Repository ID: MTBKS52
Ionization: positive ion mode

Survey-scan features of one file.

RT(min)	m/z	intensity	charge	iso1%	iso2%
3.55	233.973	1.6e1	-	-	-
3.55	114.976	1.2e1	-	-	-
3.55	143.042	7.1e0	-	-	-
3.57	156.967	6.7e0	-	-	-
3.58	159.966	7.1e0	-	-	-
3.60	635.021	3.7e1	-	-	-
3.60	694.038	1.5e1	-	-	-
3.60	725.024	1.0e1	-	-	-
3.61	603.089	5.8e1	-	-	-
3.61	681.030	1.7e1	-	-	-
3.62	564.105	1.3e1	-	-	-
3.62	636.016	1.0e1	-	-	-
3.62	171.997	1.0e1	-	-	-
3.64	115.964	8.1e0	-	-	-
3.65	130.970	5.8e1	-	-	-
3.65	112.965	1.3e1	-	-	-
3.65	547.105	1.2e1	-	-	-
3.66	158.004	3.6e1	-	-	-
3.66	565.125	3.1e1	1	32	-
3.66	727.156	2.7e1	-	-	-
3.66	114.973	1.4e1	-	-	-
3.66	728.143	1.0e1	-	-	-
3.67	154.975	8.1e0	-	-	-
3.68	139.964	8.1e0	-	-	-
3.68	140.996	8.1e0	-	-	-
3.69	186.958	2.6e1	-	-	-
3.69	100.513	8.1e0	-	-	-
3.70	116.976	8.1e0	-	-	-
3.70	110.021	1.1e1	-	-	-
3.71	743.148	3.6e1	-	-	-
3.72	130.971	4.9e1	-	-	-
3.73	111.025	3.3e1	-	-	-
3.76	408.159	3.4e1	-	-	-
3.76	141.963	3.3e1	-	-	-
3.77	171.991	1.1e1	-	-	-
3.80	608.560	5.2e1	2	80	-
3.80	1183.185	3.2e1	-	-	-
3.80	605.070	2.6e1	-	-	-
3.80	580.475	1.7e1	-	-	-
3.80	461.071	1.6e1	-	-	-
